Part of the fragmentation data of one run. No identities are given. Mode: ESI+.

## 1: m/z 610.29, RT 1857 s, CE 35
#m/z | relative abundance
195.15 | 15.5
236.17 | 7.7
365.26 | 11.1
366.28 | 5.3
368.20 | 11.9
396.46 | 9.7
397.36 | 99.4
398.35 | 24.9
436.13 | 16.2
448.27 | 100.0
449.29 | 25.7
450.32 | 4.3
577.39 | 23.1
578.39 | 8.5

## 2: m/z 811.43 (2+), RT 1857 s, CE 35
#m/z | relative abundance
665.86 | 9.5
666.62 | 7.8
679.84 | 35.9
680.59 | 38.0
722.64 | 12.0
728.01 | 6.1
736.67 | 100.0
737.59 | 18.6
788.04 | 16.7
793.00 | 6.2
1065.58 | 8.6
1164.57 | 17.1
1165.56 | 10.0
1221.69 | 7.2

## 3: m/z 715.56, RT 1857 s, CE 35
#m/z | relative abundance
534.35 | 13.1
535.30 | 4.8
552.29 | 4.6
573.44 | 8.0
574.53 | 4.4
575.63 | 12.1
696.37 | 100.0
697.39 | 39.8

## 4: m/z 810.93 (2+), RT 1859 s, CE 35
#m/z | relative abundance
665.95 | 11.7
666.63 | 7.9
680.08 | 51.6
681.13 | 12.9
722.66 | 19.6
728.17 | 5.5
736.62 | 100.0
737.59 | 22.1
788.06 | 17.4
793.21 | 5.6
1065.56 | 5.7
1164.61 | 15.8
1165.56 | 9.0
1221.73 | 9.3

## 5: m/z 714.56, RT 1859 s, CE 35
#m/z | relative abundance
534.44 | 15.5
573.44 | 8.5
696.35 | 100.0

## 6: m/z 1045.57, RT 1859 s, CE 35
#m/z | relative abundance
365.66 | 5.6
405.40 | 29.5
423.49 | 87.8
441.03 | 7.4
511.37 | 15.2
580.76 | 12.4
581.44 | 100.0
586.94 | 5.8
599.38 | 25.7
669.35 | 14.8
718.78 | 11.3
779.27 | 9.1
878.64 | 6.2
899.07 | 88.2

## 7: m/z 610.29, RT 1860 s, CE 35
#m/z | relative abundance
195.09 | 15.5
236.14 | 8.0
365.29 | 12.7
366.29 | 4.3
368.23 | 11.9
395.33 | 4.5
396.48 | 9.6
397.34 | 100.0
398.43 | 19.8
436.24 | 11.7
448.26 | 98.6
449.29 | 23.5
577.26 | 24.1
578.31 | 7.5

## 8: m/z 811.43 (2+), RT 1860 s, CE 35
#m/z | relative abundance
666.17 | 25.9
680.08 | 91.2
681.19 | 20.3
722.70 | 24.6
727.63 | 10.5
736.40 | 94.8
737.11 | 100.0
788.19 | 30.3
793.26 | 11.5
994.54 | 9.7
1065.58 | 12.2
1164.56 | 28.7
1165.60 | 20.6
1221.63 | 14.6

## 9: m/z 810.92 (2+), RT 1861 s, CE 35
#m/z | relative abundance
666.09 | 28.5
680.14 | 87.4
681.13 | 19.9
722.65 | 22.7
736.46 | 81.5
737.07 | 100.0
737.99 | 9.5
788.17 | 24.2
793.61 | 12.3
1065.52 | 11.5
1164.57 | 24.0
1165.56 | 17.8
1221.65 | 18.9
1222.67 | 8.3

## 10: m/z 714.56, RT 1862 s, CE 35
#m/z | relative abundance
534.46 | 15.5
573.54 | 9.8
574.62 | 4.1
696.35 | 100.0

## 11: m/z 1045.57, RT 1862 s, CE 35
#m/z | relative abundance
339.23 | 8.0
365.32 | 8.1
405.30 | 19.1
423.41 | 100.0
511.17 | 9.7
543.44 | 7.5
551.55 | 5.8
581.43 | 97.6
599.29 | 43.1
669.16 | 13.2
718.88 | 18.3
736.87 | 10.1
833.33 | 8.3
899.11 | 81.3

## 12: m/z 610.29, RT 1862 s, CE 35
#m/z | relative abundance
195.11 | 15.7
236.29 | 8.4
365.20 | 16.3
366.32 | 5.6
368.38 | 14.8
397.20 | 99.4
398.27 | 25.4
436.23 | 16.2
448.23 | 100.0
449.35 | 28.6
577.36 | 26.4
578.30 | 10.4

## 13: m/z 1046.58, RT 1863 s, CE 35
#m/z | relative abundance
405.55 | 20.8
423.32 | 84.6
424.42 | 20.2
511.31 | 11.5
581.26 | 100.0
582.28 | 14.9
599.18 | 24.5
668.87 | 7.3
669.48 | 8.7
707.04 | 8.9
718.34 | 11.8
719.17 | 7.4
899.18 | 81.6
900.23 | 18.7

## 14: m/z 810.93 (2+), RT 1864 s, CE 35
#m/z | relative abundance
666.08 | 31.0
680.13 | 100.0
681.13 | 20.9
722.62 | 26.2
727.67 | 9.7
736.44 | 80.5
737.13 | 82.0
788.19 | 22.0
793.70 | 9.5
1065.65 | 9.3
1164.50 | 28.3
1165.57 | 20.1
1221.70 | 10.8
1222.61 | 11.2

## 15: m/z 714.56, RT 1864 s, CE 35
#m/z | relative abundance
534.38 | 14.3
573.48 | 9.9
696.35 | 100.0

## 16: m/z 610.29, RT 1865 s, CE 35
#m/z | relative abundance
195.06 | 17.8
236.19 | 7.1
365.26 | 12.7
366.41 | 5.5
368.20 | 11.5
395.31 | 5.7
396.39 | 8.4
397.28 | 91.6
398.32 | 23.8
436.16 | 13.0
448.29 | 100.0
449.24 | 24.0
577.40 | 26.6
578.40 | 9.7

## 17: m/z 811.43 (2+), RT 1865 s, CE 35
#m/z | relative abundance
666.16 | 19.5
680.07 | 84.8
681.17 | 19.6
722.41 | 14.1
723.17 | 10.4
727.66 | 11.9
736.37 | 80.6
737.18 | 100.0
788.12 | 24.0
793.23 | 9.4
1065.57 | 13.3
1164.54 | 24.6
1165.57 | 15.9
1221.59 | 8.4

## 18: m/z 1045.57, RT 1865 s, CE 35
#m/z | relative abundance
423.22 | 100.0
424.15 | 19.3
511.06 | 33.3
525.06 | 12.6
581.50 | 90.9
582.35 | 19.7
599.12 | 19.9
616.95 | 27.9
618.02 | 24.8
669.86 | 13.6
736.52 | 14.6
781.04 | 19.0
899.26 | 93.8
968.20 | 13.8

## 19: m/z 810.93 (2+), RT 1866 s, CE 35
#m/z | relative abundance
665.85 | 11.0
666.62 | 12.1
679.79 | 31.9
680.41 | 25.9
681.11 | 12.0
723.16 | 10.4
736.65 | 100.0
737.62 | 21.0
788.21 | 17.7
793.25 | 7.9
1065.44 | 8.3
1164.61 | 20.3
1165.59 | 13.0
1221.62 | 9.9

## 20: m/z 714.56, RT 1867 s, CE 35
#m/z | relative abundance
534.56 | 13.0
573.50 | 8.3
696.34 | 100.0

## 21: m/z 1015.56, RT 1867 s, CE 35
#m/z | relative abundance
405.25 | 9.4
423.36 | 95.8
511.39 | 43.6
560.39 | 8.8
581.45 | 100.0
599.37 | 33.7
669.22 | 24.1
707.02 | 14.0
718.58 | 23.3
719.19 | 9.2
749.14 | 11.6
779.30 | 8.5
850.98 | 13.7
995.29 | 8.8

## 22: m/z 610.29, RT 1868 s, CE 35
#m/z | relative abundance
195.19 | 14.0
236.25 | 9.1
365.29 | 12.1
366.37 | 5.5
368.27 | 10.2
397.24 | 100.0
398.29 | 25.5
399.39 | 4.1
436.32 | 9.5
448.24 | 90.3
449.29 | 21.2
577.29 | 24.2
578.40 | 7.9

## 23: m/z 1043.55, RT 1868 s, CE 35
#m/z | relative abundance
339.17 | 15.4
405.53 | 20.3
417.44 | 36.7
423.50 | 84.8
511.29 | 31.9
581.40 | 100.0
641.48 | 19.2
669.45 | 65.0
848.01 | 25.4
854.40 | 50.2
874.48 | 16.5
884.67 | 20.2
907.30 | 16.8
999.49 | 16.7

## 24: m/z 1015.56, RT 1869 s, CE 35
#m/z | relative abundance
405.44 | 19.1
421.57 | 5.5
423.48 | 73.1
510.69 | 7.2
511.40 | 20.9
517.17 | 6.1
581.32 | 100.0
599.28 | 31.9
669.35 | 29.1
706.97 | 16.7
718.78 | 15.7
864.94 | 6.6
868.67 | 12.6
883.06 | 11.9

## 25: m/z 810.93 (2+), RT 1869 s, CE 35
#m/z | relative abundance
665.84 | 10.6
666.55 | 12.9
680.07 | 83.1
681.17 | 14.5
722.63 | 23.4
736.38 | 80.5
737.08 | 100.0
738.04 | 14.0
788.19 | 24.9
793.64 | 11.4
1065.63 | 10.4
1164.54 | 29.7
1165.59 | 17.2
1221.65 | 15.3

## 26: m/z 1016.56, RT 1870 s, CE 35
#m/z | relative abundance
405.39 | 17.3
423.34 | 100.0
424.44 | 14.1
440.88 | 11.1
510.79 | 9.1
511.43 | 33.5
581.26 | 96.5
582.38 | 12.9
599.05 | 35.5
669.37 | 27.1
707.30 | 10.1
718.89 | 20.7
736.94 | 18.4
762.99 | 10.2

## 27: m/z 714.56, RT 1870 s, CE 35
#m/z | relative abundance
534.43 | 14.3
573.41 | 8.2
696.36 | 100.0
697.38 | 5.0

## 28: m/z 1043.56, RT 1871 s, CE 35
#m/z | relative abundance
405.41 | 28.7
407.06 | 14.5
423.37 | 47.5
581.51 | 100.0
648.68 | 34.7
669.45 | 21.1
686.95 | 12.7
826.19 | 17.1
837.52 | 34.5
964.56 | 15.1
982.75 | 27.8
985.18 | 28.9
1006.19 | 74.2
1024.48 | 43.5

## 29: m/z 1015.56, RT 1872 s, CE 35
#m/z | relative abundance
405.46 | 41.8
423.39 | 100.0
511.35 | 60.1
581.38 | 97.5
599.42 | 38.1
644.33 | 7.3
669.23 | 53.1
707.08 | 14.0
718.70 | 17.7
737.20 | 11.1
743.53 | 11.7
851.03 | 8.7
982.87 | 12.0
985.83 | 15.4

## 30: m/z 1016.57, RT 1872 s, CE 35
#m/z | relative abundance
405.47 | 19.7
423.35 | 100.0
424.51 | 9.9
441.43 | 8.7
511.27 | 41.6
581.35 | 88.7
582.47 | 15.7
587.03 | 7.5
599.12 | 27.1
669.23 | 15.5
706.77 | 16.6
707.43 | 7.9
718.81 | 39.5
868.89 | 14.4

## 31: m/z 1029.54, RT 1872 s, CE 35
#m/z | relative abundance
359.26 | 20.7
405.46 | 24.5
406.84 | 13.6
423.44 | 35.9
441.35 | 93.4
568.78 | 11.4
581.31 | 53.6
599.25 | 100.0
616.87 | 67.6
812.04 | 11.3
864.73 | 46.9
882.60 | 13.3
883.25 | 24.7
946.15 | 19.9

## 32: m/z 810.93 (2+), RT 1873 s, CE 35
#m/z | relative abundance
666.17 | 18.7
679.91 | 33.5
680.53 | 28.4
722.62 | 10.2
736.64 | 100.0
737.53 | 16.9
788.10 | 18.0
793.21 | 10.4
1065.52 | 9.5
1066.44 | 5.9
1164.59 | 18.2
1165.61 | 12.0
1221.56 | 7.1
1222.59 | 5.5

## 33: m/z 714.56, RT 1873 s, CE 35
#m/z | relative abundance
534.40 | 15.8
573.44 | 7.7
696.35 | 100.0
697.42 | 4.5

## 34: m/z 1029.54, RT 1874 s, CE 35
#m/z | relative abundance
389.22 | 28.7
405.32 | 40.0
406.97 | 24.2
423.33 | 71.7
440.88 | 21.7
441.54 | 57.9
459.34 | 25.4
581.21 | 25.5
599.33 | 100.0
604.93 | 36.3
635.22 | 16.7
810.39 | 18.2
864.67 | 53.1
882.87 | 53.9

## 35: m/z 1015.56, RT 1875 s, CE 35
#m/z | relative abundance
405.63 | 12.6
421.31 | 8.7
423.42 | 57.9
493.48 | 9.8
511.20 | 34.4
581.42 | 100.0
599.19 | 22.3
707.11 | 16.0
718.30 | 11.8
719.13 | 11.6
720.33 | 7.7
737.05 | 20.7
748.49 | 8.3
965.38 | 14.1

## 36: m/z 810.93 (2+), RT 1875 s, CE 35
#m/z | relative abundance
666.13 | 29.2
680.10 | 100.0
681.09 | 14.2
722.71 | 29.2
727.71 | 8.4
736.37 | 81.8
737.15 | 92.6
738.07 | 9.1
788.08 | 19.1
793.24 | 12.1
1065.43 | 13.4
1164.62 | 26.0
1165.66 | 14.0
1221.65 | 7.8

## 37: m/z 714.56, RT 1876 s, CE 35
#m/z | relative abundance
534.42 | 18.5
573.51 | 11.3
696.40 | 100.0

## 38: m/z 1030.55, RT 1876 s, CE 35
#m/z | relative abundance
406.91 | 25.0
423.46 | 45.9
441.31 | 60.9
442.53 | 14.9
581.34 | 13.6
599.25 | 66.3
604.99 | 29.2
616.81 | 100.0
617.59 | 16.7
763.08 | 17.2
864.85 | 53.0
866.20 | 12.1
883.01 | 65.7
971.28 | 14.7

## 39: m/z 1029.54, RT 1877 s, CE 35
#m/z | relative abundance
405.47 | 18.6
407.15 | 19.7
423.41 | 100.0
441.32 | 91.6
581.17 | 18.4
599.38 | 83.6
616.76 | 31.2
617.36 | 15.0
709.52 | 17.8
781.36 | 24.2
864.94 | 53.6
883.17 | 70.6
915.45 | 22.2
952.88 | 38.7

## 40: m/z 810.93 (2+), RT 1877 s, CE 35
#m/z | relative abundance
666.21 | 41.5
680.09 | 100.0
680.93 | 20.6
722.65 | 32.1
727.71 | 12.3
736.37 | 92.5
737.08 | 92.5
738.17 | 10.7
788.14 | 29.0
793.74 | 11.9
1065.47 | 19.8
1164.63 | 32.9
1165.59 | 20.7
1221.71 | 10.9

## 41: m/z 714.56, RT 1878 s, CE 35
#m/z | relative abundance
534.43 | 15.5
573.47 | 6.5
696.34 | 100.0

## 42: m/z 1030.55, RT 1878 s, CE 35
#m/z | relative abundance
389.07 | 14.9
405.32 | 19.1
406.88 | 22.7
423.53 | 61.1
424.84 | 19.6
441.14 | 44.6
581.44 | 43.6
599.44 | 100.0
605.12 | 42.8
616.79 | 86.2
617.43 | 23.4
780.87 | 33.8
865.09 | 80.8
883.37 | 38.2

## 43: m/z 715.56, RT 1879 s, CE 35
#m/z | relative abundance
534.39 | 16.4
535.49 | 5.9
573.51 | 7.8
575.64 | 11.5
696.37 | 100.0
697.47 | 33.8

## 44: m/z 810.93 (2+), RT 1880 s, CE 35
#m/z | relative abundance
666.13 | 20.0
680.14 | 73.1
681.08 | 20.2
722.65 | 20.3
736.64 | 100.0
737.68 | 24.9
787.84 | 13.1
788.63 | 8.1
793.06 | 8.3
1065.60 | 7.1
1066.67 | 6.8
1164.63 | 22.8
1165.58 | 12.9
1221.55 | 9.3

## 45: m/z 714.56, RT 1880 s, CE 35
#m/z | relative abundance
534.40 | 18.3
573.46 | 9.0
696.41 | 100.0
697.43 | 4.2

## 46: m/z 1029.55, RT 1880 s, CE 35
#m/z | relative abundance
405.52 | 75.2
423.26 | 94.0
441.33 | 88.9
599.06 | 93.1
604.95 | 81.2
608.83 | 20.3
616.89 | 67.6
689.19 | 39.1
846.32 | 21.1
864.97 | 100.0
882.91 | 49.2
899.39 | 20.9
992.71 | 18.9
1000.04 | 76.3

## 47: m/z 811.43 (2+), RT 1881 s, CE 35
#m/z | relative abundance
666.20 | 16.9
680.13 | 60.7
681.14 | 12.3
722.61 | 12.9
728.07 | 6.2
736.66 | 100.0
737.60 | 22.4
787.94 | 10.0
788.68 | 11.9
793.20 | 6.8
1065.52 | 7.7
1164.61 | 19.5
1165.61 | 13.1
1221.60 | 9.9

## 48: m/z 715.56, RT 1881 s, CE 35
#m/z | relative abundance
534.43 | 16.0
535.50 | 5.3
552.32 | 4.3
573.47 | 7.7
575.54 | 8.0
696.36 | 100.0
697.38 | 35.6

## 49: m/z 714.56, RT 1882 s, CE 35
#m/z | relative abundance
534.40 | 14.8
573.44 | 7.6
696.37 | 100.0

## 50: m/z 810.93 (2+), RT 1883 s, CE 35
#m/z | relative abundance
666.13 | 30.2
679.89 | 71.1
680.55 | 70.3
722.40 | 15.1
723.10 | 20.7
736.38 | 97.8
737.09 | 100.0
788.11 | 35.0
793.26 | 17.7
994.50 | 12.0
1065.56 | 16.9
1164.58 | 32.9
1165.53 | 20.0
1221.61 | 17.5

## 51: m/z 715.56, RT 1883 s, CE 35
#m/z | relative abundance
534.43 | 18.2
535.36 | 4.2
552.15 | 4.6
573.50 | 7.6
575.59 | 9.3
696.43 | 100.0
697.40 | 37.9

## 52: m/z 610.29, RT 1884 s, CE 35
#m/z | relative abundance
195.21 | 19.6
236.26 | 8.4
365.32 | 10.5
366.31 | 7.5
368.18 | 12.0
395.56 | 4.7
396.69 | 13.8
397.32 | 95.4
398.33 | 28.6
436.18 | 11.8
448.24 | 100.0
449.31 | 22.4
577.30 | 25.8
578.32 | 8.7

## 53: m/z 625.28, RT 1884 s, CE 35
#m/z | relative abundance
381.23 | 8.1
395.28 | 14.0
396.32 | 5.6
411.25 | 5.5
413.22 | 50.8
414.30 | 10.6
593.26 | 11.4
607.32 | 100.0
608.41 | 31.6

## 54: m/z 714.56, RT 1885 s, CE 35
#m/z | relative abundance
534.37 | 17.9
573.48 | 7.4
696.36 | 100.0
697.44 | 4.2

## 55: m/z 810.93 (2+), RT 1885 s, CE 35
#m/z | relative abundance
666.12 | 23.2
680.09 | 100.0
681.16 | 18.3
722.60 | 26.4
736.33 | 99.3
737.09 | 94.8
788.20 | 28.6
793.27 | 13.7
1065.54 | 12.8
1066.53 | 9.5
1164.56 | 31.4
1165.56 | 21.6
1221.51 | 15.8
1222.60 | 11.4

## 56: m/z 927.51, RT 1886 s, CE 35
#m/z | relative abundance
365.20 | 5.9
405.40 | 26.2
423.33 | 90.6
424.49 | 4.5
511.35 | 24.1
581.42 | 100.0
582.67 | 6.4
599.44 | 15.0
669.24 | 16.3
746.84 | 5.0

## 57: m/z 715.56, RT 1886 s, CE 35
#m/z | relative abundance
534.35 | 17.3
535.28 | 5.0
573.50 | 7.7
575.54 | 7.5
696.38 | 100.0
697.43 | 40.0

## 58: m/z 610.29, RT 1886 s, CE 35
#m/z | relative abundance
195.20 | 15.7
236.18 | 6.8
365.30 | 11.5
366.37 | 5.2
368.24 | 10.7
395.43 | 6.0
396.55 | 12.3
397.30 | 85.5
398.29 | 22.9
436.29 | 11.5
448.30 | 100.0
449.32 | 20.5
577.37 | 20.4
578.31 | 7.6

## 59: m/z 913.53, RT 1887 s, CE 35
#m/z | relative abundance
405.51 | 11.1
423.31 | 58.6
441.25 | 100.0
458.65 | 13.5
581.47 | 20.0
599.32 | 90.4
605.07 | 36.7
616.55 | 25.9
617.25 | 59.9
737.22 | 16.3
748.87 | 13.4
763.12 | 29.4
766.81 | 10.8
781.06 | 35.3

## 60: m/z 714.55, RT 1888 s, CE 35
#m/z | relative abundance
534.37 | 17.5
573.54 | 9.0
696.38 | 100.0

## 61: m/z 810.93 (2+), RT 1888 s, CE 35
#m/z | relative abundance
665.90 | 9.4
666.64 | 10.8
679.85 | 41.0
680.57 | 36.0
722.41 | 6.8
723.11 | 12.7
736.63 | 100.0
737.58 | 18.7
788.17 | 18.6
793.26 | 7.5
1065.55 | 7.1
1164.57 | 18.7
1165.59 | 12.6
1221.67 | 9.0

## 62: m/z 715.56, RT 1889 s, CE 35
#m/z | relative abundance
534.42 | 15.0
535.42 | 5.7
573.47 | 6.5
575.58 | 7.7
696.39 | 100.0
697.38 | 36.2

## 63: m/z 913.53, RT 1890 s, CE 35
#m/z | relative abundance
405.49 | 11.0
423.35 | 58.8
441.30 | 68.2
458.09 | 7.7
581.35 | 12.3
598.80 | 11.0
599.43 | 100.0
605.06 | 31.8
617.05 | 63.2
635.25 | 8.1
736.94 | 9.8
763.33 | 7.6
767.06 | 28.4
781.01 | 19.8

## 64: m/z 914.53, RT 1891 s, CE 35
#m/z | relative abundance
423.39 | 63.6
441.28 | 96.3
581.36 | 19.1
599.35 | 100.0
600.44 | 19.2
605.06 | 50.9
616.45 | 20.6
617.08 | 83.3
618.18 | 16.2
634.98 | 32.3
737.09 | 13.9
762.83 | 22.7
767.06 | 36.5
781.18 | 30.5

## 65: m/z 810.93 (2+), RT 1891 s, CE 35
#m/z | relative abundance
666.08 | 29.0
680.13 | 87.7
681.11 | 17.5
722.64 | 24.8
736.47 | 100.0
737.12 | 82.8
788.16 | 24.4
792.92 | 8.7
793.72 | 11.2
1065.53 | 13.6
1164.61 | 29.0
1165.60 | 15.5
1221.61 | 11.2
1222.63 | 9.0

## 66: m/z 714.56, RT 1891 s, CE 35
#m/z | relative abundance
534.40 | 18.7
573.49 | 8.0
696.38 | 100.0

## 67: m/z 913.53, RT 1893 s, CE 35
#m/z | relative abundance
405.45 | 9.8
423.35 | 50.9
441.26 | 76.6
581.25 | 23.9
599.31 | 100.0
605.07 | 30.7
616.94 | 72.9
634.69 | 5.9
635.31 | 9.6
737.31 | 7.9
748.90 | 7.2
762.90 | 17.1
766.99 | 30.2
781.04 | 15.4

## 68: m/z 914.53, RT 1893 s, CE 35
#m/z | relative abundance
423.34 | 48.2
441.28 | 73.6
458.90 | 9.9
581.41 | 17.2
599.24 | 100.0
600.26 | 12.0
605.09 | 38.5
616.48 | 14.4
617.09 | 82.3
634.93 | 19.2
737.12 | 13.5
763.03 | 18.2
767.05 | 26.5
781.03 | 27.3

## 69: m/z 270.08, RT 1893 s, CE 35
#m/z | relative abundance
106.96 | 10.3
136.06 | 4.5
137.12 | 4.2
213.13 | 41.3
214.11 | 5.8
237.11 | 43.7
238.15 | 6.0
241.09 | 10.6
253.31 | 18.7
254.11 | 100.0
255.16 | 17.6

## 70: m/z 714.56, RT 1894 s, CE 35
#m/z | relative abundance
534.42 | 16.5
573.42 | 8.0
574.53 | 4.1
696.39 | 100.0

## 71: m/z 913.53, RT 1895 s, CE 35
#m/z | relative abundance
365.29 | 7.4
405.33 | 7.9
423.31 | 51.8
441.40 | 74.1
581.48 | 16.5
599.23 | 100.0
605.11 | 24.5
616.94 | 67.7
635.04 | 8.8
737.07 | 5.4
748.86 | 12.9
763.02 | 12.3
767.20 | 14.8
781.04 | 26.8

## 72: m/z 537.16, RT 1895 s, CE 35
#m/z | relative abundance
269.10 | 100.0

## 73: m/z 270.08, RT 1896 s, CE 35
#m/z | relative abundance
107.13 | 10.9
117.95 | 6.2
136.03 | 4.8
213.20 | 37.6
214.24 | 6.1
237.15 | 35.4
238.20 | 5.0
241.18 | 6.8
253.23 | 8.0
254.12 | 100.0
255.13 | 17.3

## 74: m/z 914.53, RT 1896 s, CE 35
#m/z | relative abundance
405.33 | 11.2
423.42 | 57.7
441.28 | 85.2
581.41 | 17.1
599.23 | 100.0
600.24 | 16.0
605.16 | 48.2
616.35 | 15.0
617.01 | 95.7
618.05 | 13.4
634.83 | 22.2
763.02 | 21.4
767.24 | 19.8
781.05 | 21.9

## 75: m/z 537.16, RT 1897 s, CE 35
#m/z | relative abundance
269.12 | 100.0

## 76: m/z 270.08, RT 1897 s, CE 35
#m/z | relative abundance
107.03 | 9.5
118.08 | 4.9
136.08 | 4.9
137.02 | 4.4
213.22 | 37.0
214.23 | 6.4
237.07 | 40.5
238.23 | 6.9
241.19 | 6.7
253.06 | 10.6
254.11 | 100.0
255.17 | 16.0

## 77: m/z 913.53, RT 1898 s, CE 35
#m/z | relative abundance
269.16 | 9.3
423.31 | 65.2
441.43 | 100.0
581.51 | 33.6
599.36 | 89.3
605.21 | 39.4
616.24 | 11.2
617.10 | 70.1
635.12 | 18.7
737.39 | 10.7
749.10 | 9.6
762.65 | 10.4
767.17 | 12.3
781.14 | 25.0

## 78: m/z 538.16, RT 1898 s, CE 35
#m/z | relative abundance
269.14 | 100.0

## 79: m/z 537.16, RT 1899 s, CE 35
#m/z | relative abundance
269.09 | 100.0

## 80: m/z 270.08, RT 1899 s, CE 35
#m/z | relative abundance
107.05 | 11.6
118.19 | 5.4
136.03 | 4.7
137.07 | 5.0
213.12 | 31.8
214.14 | 6.5
237.09 | 40.2
238.09 | 9.3
241.18 | 5.1
253.14 | 10.4
254.08 | 100.0
255.14 | 18.3

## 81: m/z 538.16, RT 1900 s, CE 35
#m/z | relative abundance
269.14 | 100.0

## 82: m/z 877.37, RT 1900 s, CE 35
#m/z | relative abundance
609.41 | 100.0

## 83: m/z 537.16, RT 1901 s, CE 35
#m/z | relative abundance
269.13 | 100.0

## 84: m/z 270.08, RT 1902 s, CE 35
#m/z | relative abundance
107.07 | 8.9
118.10 | 6.9
213.14 | 34.7
214.21 | 7.8
237.05 | 40.0
238.10 | 5.7
241.22 | 5.2
253.14 | 10.4
254.14 | 100.0
255.11 | 18.2

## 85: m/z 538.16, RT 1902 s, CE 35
#m/z | relative abundance
269.14 | 100.0

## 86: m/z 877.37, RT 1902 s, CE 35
#m/z | relative abundance
609.40 | 100.0

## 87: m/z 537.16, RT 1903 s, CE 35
#m/z | relative abundance
269.17 | 100.0

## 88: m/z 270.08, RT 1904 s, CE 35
#m/z | relative abundance
107.14 | 9.9
118.08 | 4.6
136.05 | 5.2
137.12 | 4.5
163.21 | 4.2
213.11 | 32.4
214.18 | 5.5
237.13 | 39.2
238.26 | 7.0
241.16 | 6.7
253.10 | 13.9
254.11 | 100.0
255.16 | 15.0

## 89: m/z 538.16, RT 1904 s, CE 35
#m/z | relative abundance
269.12 | 100.0
270.26 | 7.1

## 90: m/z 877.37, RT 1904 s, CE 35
#m/z | relative abundance
609.35 | 100.0

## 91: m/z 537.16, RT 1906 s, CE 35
#m/z | relative abundance
184.18 | 5.4
269.14 | 100.0

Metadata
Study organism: Glycine max
Mass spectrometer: LTQ-FT (Thermo Fisher Scientific)
Run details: tissue: green seed; organism: Glycine max; cultivar: Tanbakuro
Title: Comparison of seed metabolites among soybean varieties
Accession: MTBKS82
